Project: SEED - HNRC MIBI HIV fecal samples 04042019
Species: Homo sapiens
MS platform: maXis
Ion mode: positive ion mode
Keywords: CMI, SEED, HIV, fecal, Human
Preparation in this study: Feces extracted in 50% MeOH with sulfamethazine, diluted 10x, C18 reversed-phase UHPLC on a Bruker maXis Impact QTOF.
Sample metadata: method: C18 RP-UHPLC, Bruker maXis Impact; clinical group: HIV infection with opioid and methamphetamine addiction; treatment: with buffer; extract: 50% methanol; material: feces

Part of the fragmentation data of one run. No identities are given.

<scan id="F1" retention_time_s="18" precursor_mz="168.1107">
<mass_to_charge>68.024 84.961 85.052 95.059 110.046 120.080 122.059 123.068 124.051 127.072 149.044 151.064 152.067 166.087</mass_to_charge>
<relInt>4.9 4.2 12.6 9.5 24.9 5.5 6.0 4.2 4.8 55.0 5.1 9.8 100.0 10.9</relInt>
</scan>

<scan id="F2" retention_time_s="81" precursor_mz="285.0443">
<mass_to_charge>85.049 110.047 142.016 143.024 144.032 152.072 176.005 177.007 177.065 178.002 184.040 200.045 209.033 244.086 251.066 252.057 259.088 269.078 270.078 285.042</mass_to_charge>
<relInt>8.2 8.0 14.3 23.1 22.5 8.6 100.0 5.0 5.1 8.3 11.3 4.8 5.4 5.8 4.0 4.2 4.6 29.1 4.9 10.7</relInt>
</scan>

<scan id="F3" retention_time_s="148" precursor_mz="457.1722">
<mass_to_charge>70.066 129.100 261.131 263.055 305.157 307.083 325.090 349.182 350.185 351.117 369.118 370.122 413.142 457.170</mass_to_charge>
<relInt>4.6 5.8 6.6 4.5 14.8 13.2 8.6 41.8 7.9 5.2 9.6 4.8 4.5 100.0</relInt>
</scan>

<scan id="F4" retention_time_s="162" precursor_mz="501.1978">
<mass_to_charge>86.096 110.067 116.071 129.103 136.075 153.063 165.055 175.006 175.112 182.083 189.086 217.079 217.100 234.098 261.131 274.125 287.150 304.157 305.155 307.082 325.095 349.184 351.110 352.114 369.117 371.110 393.208 394.216 395.126 413.145 501.197</mass_to_charge>
<relInt>4.3 4.9 4.2 4.9 6.4 3.5 7.8 4.2 3.3 4.7 4.7 4.6 3.3 3.4 9.1 3.9 4.3 3.3 5.5 15.8 10.8 13.0 10.2 4.2 12.1 3.7 68.4 6.9 4.9 12.6 100.0</relInt>
</scan>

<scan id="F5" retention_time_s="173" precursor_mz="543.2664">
<mass_to_charge>70.066 110.071 195.087 237.133 279.133 280.137 306.118 324.128 336.203 393.226 439.158 482.200 510.197 522.268</mass_to_charge>
<relInt>10.5 29.5 11.6 4.2 100.0 19.3 5.0 6.0 18.6 4.4 19.0 5.5 11.1 6.2</relInt>
</scan>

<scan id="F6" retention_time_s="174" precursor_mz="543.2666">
<mass_to_charge>70.066 110.071 182.081 195.087 237.133 265.128 279.133 280.137 306.120 318.192 324.132 336.202 337.207 393.225 439.157 440.161 482.197 510.195</mass_to_charge>
<relInt>19.3 39.5 5.2 12.9 6.4 4.6 100.0 18.5 5.0 4.2 10.0 17.9 6.2 5.4 25.2 7.5 4.5 12.7</relInt>
</scan>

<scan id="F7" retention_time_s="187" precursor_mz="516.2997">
<mass_to_charge>70.064 72.082 84.044 84.079 86.095 89.057 91.057 120.081 129.103 132.100 133.083 136.079 143.081 152.070 173.127 181.022 182.081 186.120 201.124 228.131 229.154 300.162 320.174</mass_to_charge>
<relInt>50.9 36.6 42.0 62.9 97.3 39.3 37.5 89.3 95.1 43.3 75.9 100.0 37.5 35.3 52.2 35.3 39.3 40.2 49.6 50.4 42.0 35.3 57.6</relInt>
</scan>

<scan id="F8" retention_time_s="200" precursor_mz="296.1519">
<mass_to_charge>189.045 207.110 271.630 293.645</mass_to_charge>
<relInt>80.0 59.2 71.5 100.0</relInt>
</scan>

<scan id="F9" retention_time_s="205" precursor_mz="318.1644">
<mass_to_charge>120.080 124.073 130.082 133.086 145.015 150.091 161.063 195.085 233.069 251.066 278.095 315.664 316.162 316.658 318.163</mass_to_charge>
<relInt>100.0 48.6 48.0 53.8 62.5 46.8 73.4 48.6 57.8 57.2 48.6 53.2 68.2 52.6 57.2</relInt>
</scan>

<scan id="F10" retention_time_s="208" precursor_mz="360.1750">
<mass_to_charge>86.096 120.077 159.063 166.081 199.177 200.077 200.181 245.187 360.172</mass_to_charge>
<relInt>100.0 31.6 20.4 22.8 40.2 20.4 29.0 22.8 74.5</relInt>
</scan>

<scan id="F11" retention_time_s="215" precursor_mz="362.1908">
<mass_to_charge>89.061 120.079 133.087 177.111 221.135 359.682 362.190</mass_to_charge>
<relInt>34.4 15.9 19.1 7.3 6.9 7.4 100.0</relInt>
</scan>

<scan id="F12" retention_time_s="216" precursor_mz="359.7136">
<mass_to_charge>84.082 89.061 133.084 177.112 189.040</mass_to_charge>
<relInt>25.5 50.0 100.0 24.0 20.4</relInt>
</scan>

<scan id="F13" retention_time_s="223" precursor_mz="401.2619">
<mass_to_charge>73.029 80.054 89.059 124.079 131.067 133.085 146.093 155.099 161.067 177.111 178.114 189.038 218.100 221.137 233.073 245.095 277.099 359.692 381.198</mass_to_charge>
<relInt>14.1 12.2 100.0 7.6 12.5 76.2 5.6 12.2 6.6 37.8 6.5 5.1 12.7 10.8 6.9 7.2 8.0 5.2 8.4</relInt>
</scan>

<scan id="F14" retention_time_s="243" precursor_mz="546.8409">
<mass_to_charge>80.054 89.059 102.068 124.080 131.069 133.085 134.089 144.077 155.099 166.091 177.112 178.114 221.137</mass_to_charge>
<relInt>5.1 57.8 15.4 9.7 5.1 100.0 6.2 12.8 5.9 4.3 43.5 4.8 8.5</relInt>
</scan>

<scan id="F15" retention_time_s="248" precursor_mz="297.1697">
<mass_to_charge>81.058 83.087 106.066 110.059 124.075 125.082 126.091 132.078 136.075 164.071 166.085 178.084 179.092 180.102 181.105 202.162 210.120 211.123 212.130 213.135 222.130 225.139 226.143 227.153 256.129 267.145 269.127 270.135 271.144 272.152 273.153 282.143 283.145 284.148 285.158 286.163</mass_to_charge>
<relInt>4.2 17.9 6.6 8.0 36.6 17.7 41.2 4.5 25.1 46.0 17.8 7.6 6.0 11.1 5.3 4.2 6.7 45.9 28.1 10.6 6.2 18.6 10.5 5.7 4.3 5.4 8.4 29.5 22.7 13.6 6.2 4.2 19.3 8.4 100.0 24.0</relInt>
</scan>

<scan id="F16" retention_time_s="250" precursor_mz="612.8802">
<mass_to_charge>73.027 80.053 87.045 89.060 102.068 124.080 131.070 133.086 134.090 144.077 146.092 148.074 155.098 166.089 175.097 177.112 178.116 190.084 202.083 221.138 265.161 313.154 315.167 325.155 327.167 365.148 366.155 367.166 401.142 448.257 470.264 490.232 491.238 492.248 493.250 508.212</mass_to_charge>
<relInt>4.7 4.3 5.0 54.0 9.9 11.1 4.4 100.0 7.0 14.6 4.9 5.6 9.4 13.5 5.6 48.2 6.9 14.1 23.5 11.4 4.1 6.5 11.9 6.8 15.9 18.9 18.6 19.7 5.0 4.5 5.6 14.5 18.0 36.4 5.3 4.2</relInt>
</scan>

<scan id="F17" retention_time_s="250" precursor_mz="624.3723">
<mass_to_charge>133.086 477.989 540.007 558.017 622.029</mass_to_charge>
<relInt>6.5 4.7 10.5 4.1 100.0</relInt>
</scan>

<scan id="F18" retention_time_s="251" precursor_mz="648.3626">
<mass_to_charge>86.097 89.060 133.085 134.088 144.077 166.089 177.111 178.117 188.102 210.115 221.137 232.126 243.120 265.162 331.174 391.198 437.237 463.254 481.261 567.304 569.314 595.339 611.333 613.341 645.355 645.856 646.356 648.362</mass_to_charge>
<relInt>0.6 8.0 10.1 0.9 6.2 5.0 7.0 0.8 2.5 0.8 1.8 1.0 0.7 0.6 0.9 0.6 0.6 0.7 0.5 0.6 0.7 0.8 0.7 0.6 2.6 1.7 1.0 100.0</relInt>
</scan>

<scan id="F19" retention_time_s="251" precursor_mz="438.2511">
<mass_to_charge>89.060 133.085 144.077 152.057 163.030 166.090 174.070 177.110 188.106 221.140 233.072 277.098 303.142 347.144 393.207</mass_to_charge>
<relInt>63.5 100.0 42.2 12.9 12.4 28.1 15.7 30.1 14.6 21.2 18.7 11.8 12.4 13.3 14.7</relInt>
</scan>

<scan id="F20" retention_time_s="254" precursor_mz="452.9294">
<mass_to_charge>73.030 87.043 89.060 90.063 102.067 124.080 131.061 133.086 134.089 144.077 146.093 175.097 177.112 178.116 221.137 393.174 393.208 432.337 435.133 450.300 451.296</mass_to_charge>
<relInt>19.8 17.3 81.7 11.1 20.3 12.3 9.9 100.0 13.2 46.8 14.0 15.2 41.6 11.3 19.1 14.9 10.5 15.8 11.7 11.7 11.1</relInt>
</scan>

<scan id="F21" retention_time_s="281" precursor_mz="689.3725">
<mass_to_charge>136.076 689.372</mass_to_charge>
<relInt>3.2 100.0</relInt>
</scan>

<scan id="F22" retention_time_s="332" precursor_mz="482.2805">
<mass_to_charge>134.061 152.072 171.061 175.143 194.079 215.084 229.132 271.146 289.154 290.156 301.155 302.155 437.260 480.353 482.279</mass_to_charge>
<relInt>6.9 30.4 10.7 5.7 22.8 5.3 14.0 8.0 47.3 10.1 31.6 9.0 5.8 6.0 100.0</relInt>
</scan>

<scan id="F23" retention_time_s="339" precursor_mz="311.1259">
<mass_to_charge>142.938 145.098 235.060 266.015 311.125</mass_to_charge>
<relInt>100.0 6.4 10.5 5.2 27.0</relInt>
</scan>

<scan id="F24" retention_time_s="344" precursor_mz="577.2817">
<mass_to_charge>142.939 250.102 292.150 308.145 311.126 312.129 313.124 440.223 441.230 466.203</mass_to_charge>
<relInt>21.1 4.3 5.7 8.1 100.0 13.6 5.8 23.4 5.0 6.7</relInt>
</scan>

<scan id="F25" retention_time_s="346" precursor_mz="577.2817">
<mass_to_charge>142.938 308.145 311.126 312.129 313.124 329.134 440.222</mass_to_charge>
<relInt>24.0 12.9 100.0 15.1 5.6 4.7 8.3</relInt>
</scan>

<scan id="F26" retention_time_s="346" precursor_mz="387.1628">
<mass_to_charge>136.921 138.916 154.932 172.942 190.953 305.108 306.112 323.119 324.121 341.130 342.130 359.141</mass_to_charge>
<relInt>100.0 6.4 65.7 42.1 20.5 22.9 4.0 20.6 5.1 34.4 4.6 12.0</relInt>
</scan>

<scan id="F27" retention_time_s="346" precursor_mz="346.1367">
<mass_to_charge>136.921 154.932 172.942 190.952 208.965 261.172 305.110 323.117 341.137</mass_to_charge>
<relInt>100.0 66.5 42.3 22.5 4.0 4.9 8.5 4.7 5.0</relInt>
</scan>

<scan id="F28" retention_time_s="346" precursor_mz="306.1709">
<mass_to_charge>120.926 136.921 154.933 156.931 172.942 190.952 261.177</mass_to_charge>
<relInt>5.2 100.0 55.1 5.0 36.7 22.4 6.4</relInt>
</scan>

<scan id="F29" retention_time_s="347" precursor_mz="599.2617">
<mass_to_charge>133.084 142.938 147.080 311.126 312.129 313.123 599.259</mass_to_charge>
<relInt>4.7 17.2 4.1 100.0 17.7 13.1 6.1</relInt>
</scan>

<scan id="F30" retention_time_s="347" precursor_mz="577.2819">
<mass_to_charge>142.938 311.126 312.129 313.125</mass_to_charge>
<relInt>25.0 100.0 17.0 4.5</relInt>
</scan>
